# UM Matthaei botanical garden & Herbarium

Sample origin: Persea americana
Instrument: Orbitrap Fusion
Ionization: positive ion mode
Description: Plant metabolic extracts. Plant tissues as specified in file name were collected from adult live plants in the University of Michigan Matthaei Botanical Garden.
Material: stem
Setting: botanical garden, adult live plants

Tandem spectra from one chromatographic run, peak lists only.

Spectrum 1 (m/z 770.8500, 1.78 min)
<pre>
mz 158.9639 abund 156
mz 226.9512 abund 999
mz 294.9386 abund 77
mz 362.9258 abund 350
mz 430.9132 abund 233
mz 498.9004 abund 34
</pre>

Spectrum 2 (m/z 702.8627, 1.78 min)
<pre>
mz 90.9770 abund 101
mz 158.9640 abund 178
mz 226.9512 abund 999
mz 294.9385 abund 51
mz 362.9259 abund 177
mz 430.9133 abund 45
</pre>

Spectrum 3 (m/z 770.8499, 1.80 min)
<pre>
mz 158.9641 abund 121
mz 226.9512 abund 999
mz 294.9382 abund 85
mz 362.9260 abund 380
mz 430.9132 abund 240
mz 498.9017 abund 35
</pre>

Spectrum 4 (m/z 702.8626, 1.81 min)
<pre>
mz 90.9773 abund 107
mz 158.9637 abund 153
mz 169.8481 abund 39
mz 226.9511 abund 999
mz 294.9388 abund 54
mz 337.2744 abund 71
mz 337.3094 abund 82
mz 337.3611 abund 44
mz 362.9275 abund 134
</pre>

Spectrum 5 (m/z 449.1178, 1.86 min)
<pre>
mz 74.0771 abund 34
mz 166.9631 abund 37
mz 221.0336 abund 106
mz 239.0435 abund 412
mz 257.0547 abund 56
mz 267.0384 abund 827
mz 285.0490 abund 55
mz 294.7595 abund 36
mz 337.3621 abund 55
mz 337.3976 abund 34
mz 403.1115 abund 999
</pre>

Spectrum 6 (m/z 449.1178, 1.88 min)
<pre>
mz 70.0277 abund 35
mz 101.9160 abund 37
mz 120.1520 abund 41
mz 131.1675 abund 41
mz 161.1409 abund 40
mz 166.9602 abund 47
mz 216.1177 abund 40
mz 221.0334 abund 92
mz 239.0441 abund 317
mz 267.0385 abund 799
mz 285.0486 abund 82
mz 337.3482 abund 102
mz 337.3839 abund 71
mz 403.1119 abund 999
</pre>

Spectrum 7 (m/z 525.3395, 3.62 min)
<pre>
mz 82.1189 abund 45
mz 131.0261 abund 42
mz 140.0708 abund 133
mz 167.1181 abund 82
mz 189.1879 abund 44
mz 209.0238 abund 51
mz 337.2417 abund 79
mz 337.2769 abund 104
mz 369.2501 abund 55
mz 507.3269 abund 163
mz 525.3392 abund 999
</pre>

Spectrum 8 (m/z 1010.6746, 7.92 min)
<pre>
mz 86.0967 abund 205
mz 201.1236 abund 119
mz 296.1956 abund 136
mz 314.2062 abund 89
mz 338.2698 abund 79
mz 356.2769 abund 113
mz 366.2637 abund 97
mz 384.2738 abund 122
mz 397.2446 abund 103
mz 453.2954 abund 231
mz 478.3012 abund 112
mz 496.3119 abund 161
mz 538.3865 abund 96
mz 566.3795 abund 196
mz 591.3856 abund 301
mz 609.3965 abund 999
mz 627.4067 abund 528
mz 679.4654 abund 82
</pre>

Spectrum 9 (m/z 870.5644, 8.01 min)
<pre>
mz 184.0733 abund 8
mz 459.2184 abund 25
mz 460.2254 abund 19
mz 492.2548 abund 18
mz 516.2506 abund 9
mz 519.2377 abund 88
mz 520.2466 abund 63
mz 531.2385 abund 96
mz 533.2545 abund 65
mz 534.2573 abund 27
mz 548.2776 abund 54
mz 560.2391 abund 18
mz 591.2599 abund 102
mz 592.2664 abund 249
mz 593.2743 abund 86
mz 594.2782 abund 55
mz 838.5341 abund 27
mz 870.5631 abund 999
</pre>

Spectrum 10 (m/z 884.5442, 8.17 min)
<pre>
mz 473.1955 abund 21
mz 474.2063 abund 32
mz 506.2260 abund 27
mz 517.2232 abund 28
mz 530.2294 abund 34
mz 533.2176 abund 176
mz 534.2247 abund 83
mz 545.2177 abund 350
mz 546.2238 abund 28
mz 547.2327 abund 99
mz 562.2574 abund 64
mz 573.2131 abund 15
mz 574.2198 abund 38
mz 605.2389 abund 344
mz 606.2457 abund 291
mz 607.2532 abund 63
mz 852.5153 abund 76
mz 884.5436 abund 999
</pre>

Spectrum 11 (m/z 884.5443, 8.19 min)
<pre>
mz 473.1949 abund 39
mz 474.2043 abund 41
mz 500.2177 abund 18
mz 506.2325 abund 25
mz 517.2248 abund 19
mz 530.2289 abund 22
mz 533.2180 abund 186
mz 534.2239 abund 97
mz 545.2181 abund 370
mz 546.2274 abund 27
mz 547.2329 abund 140
mz 562.2556 abund 72
mz 574.2227 abund 42
mz 605.2390 abund 379
mz 606.2455 abund 300
mz 607.2549 abund 49
mz 852.5167 abund 76
mz 884.5436 abund 999
</pre>

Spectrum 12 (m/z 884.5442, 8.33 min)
<pre>
mz 473.1956 abund 30
mz 474.2061 abund 31
mz 506.2285 abund 27
mz 517.2220 abund 31
mz 530.2325 abund 32
mz 533.2182 abund 195
mz 534.2254 abund 85
mz 545.2179 abund 325
mz 546.2189 abund 20
mz 547.2329 abund 102
mz 562.2568 abund 66
mz 574.2212 abund 39
mz 605.2387 abund 345
mz 606.2453 abund 271
mz 607.2548 abund 56
mz 608.2596 abund 18
mz 852.5155 abund 81
mz 884.5424 abund 999
</pre>

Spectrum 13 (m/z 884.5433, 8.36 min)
<pre>
mz 173.1535 abund 27
mz 473.1947 abund 31
mz 474.2059 abund 29
mz 506.2308 abund 26
mz 517.2218 abund 29
mz 530.2313 abund 23
mz 533.2174 abund 167
mz 534.2250 abund 76
mz 545.2181 abund 304
mz 546.2264 abund 21
mz 547.2336 abund 111
mz 562.2574 abund 65
mz 574.2180 abund 32
mz 605.2387 abund 361
mz 606.2463 abund 268
mz 607.2545 abund 57
mz 852.5185 abund 72
mz 884.5431 abund 999
</pre>

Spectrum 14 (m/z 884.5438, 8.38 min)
<pre>
mz 473.1942 abund 30
mz 474.2007 abund 31
mz 506.2315 abund 23
mz 517.2230 abund 29
mz 530.2264 abund 24
mz 533.2180 abund 192
mz 534.2238 abund 86
mz 545.2181 abund 324
mz 546.2255 abund 17
mz 547.2335 abund 108
mz 562.2577 abund 64
mz 573.2124 abund 19
mz 574.2208 abund 34
mz 605.2388 abund 345
mz 606.2461 abund 292
mz 607.2546 abund 54
mz 852.5172 abund 74
mz 884.5431 abund 999
</pre>

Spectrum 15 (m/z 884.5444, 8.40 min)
<pre>
mz 473.1938 abund 23
mz 474.2045 abund 36
mz 506.2295 abund 24
mz 517.2251 abund 27
mz 530.2301 abund 26
mz 533.2177 abund 153
mz 534.2245 abund 89
mz 545.2183 abund 328
mz 546.2194 abund 19
mz 547.2334 abund 106
mz 562.2565 abund 61
mz 573.2112 abund 16
mz 574.2202 abund 37
mz 605.2391 abund 316
mz 606.2464 abund 262
mz 607.2532 abund 51
mz 852.5178 abund 69
mz 884.5433 abund 999
</pre>

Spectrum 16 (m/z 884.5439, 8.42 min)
<pre>
mz 473.1967 abund 25
mz 474.2067 abund 35
mz 506.2281 abund 29
mz 517.2206 abund 31
mz 530.2312 abund 25
mz 533.2183 abund 180
mz 534.2254 abund 84
mz 545.2177 abund 335
mz 546.2238 abund 26
mz 547.2338 abund 130
mz 562.2559 abund 69
mz 573.2134 abund 14
mz 574.2187 abund 47
mz 605.2392 abund 358
mz 606.2460 abund 257
mz 607.2535 abund 70
mz 852.5178 abund 66
mz 884.5438 abund 999
</pre>

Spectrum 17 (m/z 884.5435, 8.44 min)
<pre>
mz 173.1536 abund 162
mz 229.1434 abund 147
mz 375.2008 abund 61
mz 393.2114 abund 48
mz 489.2652 abund 67
mz 533.2167 abund 185
mz 534.2261 abund 87
mz 545.2179 abund 311
mz 547.2353 abund 115
mz 562.2517 abund 62
mz 574.2214 abund 55
mz 603.3354 abund 57
mz 605.2388 abund 398
mz 606.2454 abund 312
mz 607.2548 abund 82
mz 831.4725 abund 48
mz 852.5181 abund 52
mz 884.5425 abund 999
</pre>

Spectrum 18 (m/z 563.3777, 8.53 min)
<pre>
mz 74.0606 abund 55
mz 177.0882 abund 999
mz 193.1190 abund 103
mz 200.1800 abund 69
mz 207.0989 abund 865
mz 209.0486 abund 73
mz 223.1300 abund 478
mz 253.1411 abund 713
mz 283.1502 abund 230
mz 299.1873 abund 81
mz 309.1811 abund 72
mz 329.1934 abund 97
mz 337.2422 abund 94
mz 337.2770 abund 171
mz 337.3135 abund 69
mz 337.3329 abund 65
mz 369.2247 abund 89
</pre>
